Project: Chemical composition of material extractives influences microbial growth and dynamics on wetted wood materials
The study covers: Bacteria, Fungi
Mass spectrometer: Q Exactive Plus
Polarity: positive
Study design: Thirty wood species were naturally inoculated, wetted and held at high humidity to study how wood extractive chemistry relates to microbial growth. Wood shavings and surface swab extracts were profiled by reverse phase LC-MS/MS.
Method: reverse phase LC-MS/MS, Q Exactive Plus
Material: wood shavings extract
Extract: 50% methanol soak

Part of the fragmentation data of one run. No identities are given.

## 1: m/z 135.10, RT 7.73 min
55.054 / 12
59.049 / 28
73.065 / 999
74.068 / 47
75.026 / 26
89.060 / 244
92.052 / 21
107.049 / 24
117.091 / 24
118.032 / 59

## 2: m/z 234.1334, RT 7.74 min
83.049 / 54
100.112 / 61
101.060 / 66
111.044 / 205
155.070 / 398
173.081 / 571
189.021 / 54
199.096 / 94
217.107 / 999
218.111 / 74

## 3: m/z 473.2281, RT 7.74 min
151.039 / 645
155.070 / 68
167.070 / 259
201.055 / 757
213.055 / 451
303.065 / 269
335.090 / 999
355.118 / 128
367.116 / 410
373.000 / 175

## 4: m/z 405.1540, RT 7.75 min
107.049 / 59
153.055 / 117
161.060 / 66
167.070 / 999
175.075 / 45
191.069 / 48
203.070 / 187
249.090 / 43
339.119 / 55
348.738 / 39

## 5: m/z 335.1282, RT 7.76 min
98.099 / 28
125.060 / 44
151.039 / 70
153.055 / 57
166.850 / 35
206.996 / 386
208.000 / 40
225.007 / 999
243.017 / 485

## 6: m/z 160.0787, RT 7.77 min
72.937 / 251
74.042 / 122
75.026 / 691
92.053 / 538
97.969 / 169
113.964 / 887
118.032 / 999
128.951 / 120
133.065 / 161
136.042 / 211

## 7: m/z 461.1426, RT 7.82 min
61.031 / 43
151.039 / 365
181.050 / 349
205.047 / 999
266.077 / 212

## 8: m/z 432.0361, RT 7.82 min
98.984 / 168
135.168 / 78
151.039 / 999
166.173 / 78
181.049 / 121
196.169 / 86
299.092 / 107
314.183 / 81
345.871 / 92

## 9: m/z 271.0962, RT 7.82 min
140.047 / 506
155.070 / 460
161.059 / 999
161.096 / 531
165.069 / 579
181.050 / 496
183.080 / 752
189.091 / 665
211.075 / 929
271.096 / 520

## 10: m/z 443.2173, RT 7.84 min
137.059 / 532
151.039 / 97
167.070 / 411
201.054 / 710
213.055 / 72
305.081 / 992
307.096 / 81
319.096 / 203
325.106 / 113
337.107 / 999

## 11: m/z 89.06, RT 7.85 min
56.965 / 870
61.029 / 509
70.065 / 874
72.044 / 999
72.081 / 667
84.950 / 583
89.060 / 462

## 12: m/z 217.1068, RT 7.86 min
69.070 / 77
83.049 / 252
101.059 / 111
111.044 / 477
128.950 / 64
155.070 / 999
156.073 / 75
173.081 / 841
199.096 / 76
217.106 / 656

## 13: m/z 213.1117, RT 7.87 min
81.033 / 63
107.049 / 384
125.059 / 99
135.080 / 178
151.039 / 75
154.025 / 101
163.075 / 275
167.070 / 999
168.076 / 79
195.102 / 156

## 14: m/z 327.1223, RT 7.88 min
52.895 / 45
59.049 / 35
69.075 / 44
98.984 / 999
137.060 / 220
150.068 / 296
151.039 / 91
153.069 / 57
277.057 / 55

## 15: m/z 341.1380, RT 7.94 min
137.059 / 999
181.049 / 342
187.074 / 330
189.091 / 95
217.086 / 193
263.107 / 164
279.099 / 72
291.101 / 459
292.105 / 57
323.127 / 215

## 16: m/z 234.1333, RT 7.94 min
100.112 / 93
101.060 / 37
111.044 / 224
155.070 / 368
173.080 / 645
187.076 / 80
191.070 / 82
199.096 / 91
217.107 / 999
218.111 / 82

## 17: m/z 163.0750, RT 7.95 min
57.070 / 173
84.960 / 176
89.060 / 219
105.033 / 449
107.049 / 100
121.065 / 124
131.049 / 171
145.065 / 999
146.068 / 98
163.075 / 406

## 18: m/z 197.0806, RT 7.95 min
73.028 / 133
93.033 / 208
111.044 / 227
125.060 / 999
147.044 / 112
151.039 / 975
151.075 / 125
153.054 / 585
179.070 / 499
197.080 / 210

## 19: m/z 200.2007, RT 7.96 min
70.958 / 205
96.961 / 256
107.950 / 110
117.935 / 241
128.950 / 999
135.945 / 134
140.046 / 215
141.050 / 128
158.961 / 217
200.200 / 186

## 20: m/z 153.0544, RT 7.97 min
65.039 / 413
73.065 / 904
89.060 / 403
93.033 / 559
111.044 / 459
111.968 / 164
117.091 / 146
125.060 / 999
135.101 / 239
153.055 / 357

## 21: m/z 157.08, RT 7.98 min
56.965 / 140
69.070 / 81
74.937 / 121
78.997 / 121
106.992 / 173
111.968 / 102
115.964 / 999
139.075 / 72
155.186 / 92
157.083 / 778

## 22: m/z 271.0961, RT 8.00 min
119.049 / 177
137.059 / 128
161.059 / 126
165.070 / 582
183.080 / 803
193.065 / 373
211.075 / 999
212.081 / 185
221.060 / 256
271.096 / 474

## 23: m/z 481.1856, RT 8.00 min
137.060 / 999
138.063 / 41
161.060 / 28
221.060 / 28
265.086 / 192
267.102 / 43
271.096 / 43
285.112 / 105
297.111 / 238
315.122 / 32

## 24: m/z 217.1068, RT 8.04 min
83.049 / 244
101.060 / 126
111.044 / 479
128.950 / 104
143.034 / 93
155.070 / 999
173.081 / 833
187.075 / 89
199.097 / 65
217.106 / 533

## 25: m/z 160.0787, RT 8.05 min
72.937 / 188
74.042 / 104
75.026 / 520
92.052 / 431
97.969 / 230
113.964 / 999
118.032 / 728
133.065 / 179
136.043 / 130
141.958 / 102

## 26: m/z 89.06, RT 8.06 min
56.965 / 688
61.029 / 431
70.065 / 879
72.044 / 999
72.081 / 270
89.059 / 255

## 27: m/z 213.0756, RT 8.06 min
81.033 / 275
107.049 / 517
141.055 / 241
149.023 / 286
154.967 / 198
163.075 / 231
167.034 / 308
167.070 / 999
195.065 / 253
195.101 / 196

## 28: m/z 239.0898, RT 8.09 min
59.049 / 255
91.054 / 67
105.033 / 999
153.053 / 76
161.060 / 56
163.075 / 739
179.033 / 67
221.081 / 210
222.058 / 202
239.090 / 324

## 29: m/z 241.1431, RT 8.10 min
103.075 / 43
141.959 / 145
167.070 / 999
168.074 / 38
181.049 / 178
181.086 / 123
200.200 / 48
222.058 / 42
223.061 / 145
223.096 / 350

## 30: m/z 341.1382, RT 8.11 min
137.060 / 999
187.076 / 388
189.091 / 213
217.086 / 134
263.107 / 112
272.718 / 91
290.212 / 95
291.103 / 389
311.129 / 128
323.129 / 142

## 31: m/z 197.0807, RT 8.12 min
65.039 / 123
93.033 / 186
111.044 / 178
125.059 / 999
151.039 / 771
153.054 / 640
179.034 / 128
179.070 / 396
179.106 / 158
197.080 / 224

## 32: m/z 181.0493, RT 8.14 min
56.942 / 59
72.937 / 203
95.049 / 68
97.969 / 257
98.984 / 63
113.964 / 999
123.044 / 73
127.979 / 52
137.060 / 73
141.959 / 339

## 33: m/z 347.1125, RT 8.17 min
75.026 / 287
137.060 / 999
149.059 / 209
150.067 / 66
151.075 / 107
175.075 / 155
193.049 / 115
286.220 / 169
299.091 / 485
329.102 / 64

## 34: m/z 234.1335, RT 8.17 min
100.112 / 49
111.044 / 251
153.054 / 194
155.070 / 372
173.081 / 621
175.978 / 52
181.033 / 91
189.021 / 95
217.107 / 999
218.110 / 92

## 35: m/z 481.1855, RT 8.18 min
137.060 / 999
138.063 / 42
161.060 / 35
221.060 / 40
265.085 / 186
267.102 / 32
271.094 / 47
285.112 / 132
297.111 / 244
315.121 / 38

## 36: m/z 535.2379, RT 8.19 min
137.060 / 999
138.063 / 126
149.059 / 66
161.060 / 57
167.070 / 517
223.133 / 78
271.096 / 295
272.100 / 84
285.112 / 54
297.112 / 88

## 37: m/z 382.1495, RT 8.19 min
133.064 / 193
137.060 / 999
147.044 / 382
149.060 / 349
161.060 / 320
162.067 / 864
193.049 / 270
297.075 / 355
299.091 / 429
329.101 / 130

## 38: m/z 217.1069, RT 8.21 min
83.049 / 219
111.044 / 524
139.039 / 99
154.062 / 352
155.070 / 999
173.081 / 792
185.027 / 198
200.050 / 315
202.029 / 356
217.106 / 611

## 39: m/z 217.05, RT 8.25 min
139.039 / 52
154.062 / 236
155.070 / 69
173.080 / 75
185.026 / 69
200.050 / 187
202.029 / 235
205.146 / 49
213.981 / 64
217.052 / 999

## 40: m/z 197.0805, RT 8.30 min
73.028 / 195
81.070 / 122
95.085 / 137
113.963 / 168
125.060 / 482
137.059 / 225
151.039 / 999
153.054 / 157
179.070 / 444
197.081 / 263

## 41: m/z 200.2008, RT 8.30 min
55.935 / 107
70.958 / 180
89.940 / 88
96.961 / 271
117.935 / 207
128.951 / 999
135.945 / 159
137.964 / 88
158.961 / 200
200.200 / 146

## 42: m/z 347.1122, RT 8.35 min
75.026 / 107
137.059 / 999
147.044 / 135
149.059 / 244
150.068 / 113
162.067 / 104
193.049 / 153
299.091 / 480
311.092 / 113
329.099 / 103

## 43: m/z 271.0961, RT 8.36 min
119.049 / 168
153.070 / 96
165.070 / 604
183.080 / 707
193.064 / 335
211.075 / 999
212.082 / 99
221.060 / 216
239.070 / 95
271.096 / 541

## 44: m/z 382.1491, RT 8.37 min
133.065 / 180
137.060 / 999
147.044 / 241
149.059 / 307
161.059 / 324
162.067 / 757
193.049 / 246
297.075 / 344
299.091 / 367
329.101 / 181

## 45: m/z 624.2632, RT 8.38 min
109.065 / 44
137.060 / 393
165.054 / 366
167.070 / 37
191.810 / 41
193.110 / 37
197.081 / 999
199.792 / 57
201.173 / 39
331.118 / 82

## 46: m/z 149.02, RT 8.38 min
59.049 / 191
73.065 / 346
105.033 / 25
121.028 / 154
132.003 / 73
135.837 / 25
138.965 / 38
143.026 / 22
143.865 / 34
149.023 / 999

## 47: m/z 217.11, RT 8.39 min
83.049 / 128
111.044 / 294
139.039 / 213
154.062 / 999
155.070 / 545
173.081 / 555
185.027 / 321
187.006 / 96
200.050 / 799
202.029 / 996

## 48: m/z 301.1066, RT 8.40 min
119.049 / 130
167.085 / 122
181.064 / 420
195.081 / 258
198.067 / 139
209.059 / 133
213.091 / 319
241.086 / 716
258.089 / 115
301.108 / 999

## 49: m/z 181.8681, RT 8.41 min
67.054 / 18
72.937 / 15
77.038 / 177
95.049 / 999
97.968 / 29
113.964 / 80
123.044 / 690
140.047 / 297
141.959 / 28
155.070 / 396

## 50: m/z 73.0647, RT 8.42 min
51.512 / 115
55.054 / 264
56.050 / 100
58.879 / 94
59.838 / 124
60.216 / 137
61.602 / 93
62.875 / 101
70.616 / 96
73.065 / 999

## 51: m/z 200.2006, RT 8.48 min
55.935 / 95
70.958 / 175
89.940 / 95
96.961 / 274
107.950 / 87
117.935 / 239
128.951 / 999
135.945 / 182
158.961 / 181
200.201 / 150

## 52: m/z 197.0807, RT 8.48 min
73.028 / 151
109.065 / 176
113.964 / 222
125.060 / 387
126.955 / 125
137.060 / 508
147.044 / 104
151.039 / 999
179.070 / 381
197.081 / 215

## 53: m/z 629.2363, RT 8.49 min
122.004 / 63
137.060 / 999
153.034 / 65
161.060 / 94
164.941 / 75
205.047 / 246
265.086 / 124
271.096 / 305
297.112 / 351
423.672 / 85

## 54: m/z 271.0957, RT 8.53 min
91.054 / 141
119.049 / 187
153.070 / 193
155.085 / 157
165.070 / 670
183.080 / 825
193.064 / 301
211.075 / 999
221.059 / 241
271.096 / 473

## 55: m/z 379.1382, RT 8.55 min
100.112 / 152
111.044 / 46
121.065 / 46
125.060 / 441
149.060 / 66
151.039 / 55
153.054 / 999
167.071 / 86
177.055 / 54
181.050 / 50

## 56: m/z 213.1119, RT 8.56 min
72.081 / 84
81.033 / 199
84.959 / 85
125.059 / 86
131.930 / 93
141.053 / 97
165.054 / 90
167.070 / 114
180.078 / 330
195.101 / 999

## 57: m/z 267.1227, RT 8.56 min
98.984 / 178
131.085 / 52
159.080 / 210
161.096 / 135
187.076 / 170
189.091 / 125
195.102 / 54
204.078 / 49
231.101 / 57
249.112 / 999

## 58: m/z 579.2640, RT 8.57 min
137.060 / 84
149.059 / 123
151.038 / 89
153.055 / 60
161.060 / 67
170.057 / 63
182.057 / 114
193.049 / 67
197.081 / 999
310.120 / 56

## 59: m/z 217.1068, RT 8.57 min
69.070 / 58
83.049 / 237
101.059 / 73
111.044 / 418
128.951 / 57
155.070 / 999
156.073 / 62
173.081 / 738
199.096 / 97
217.106 / 550

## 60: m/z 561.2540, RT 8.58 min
71.049 / 77
85.028 / 178
167.071 / 66
170.057 / 109
182.058 / 56
185.081 / 73
197.081 / 999
262.901 / 47
474.157 / 49
528.595 / 55
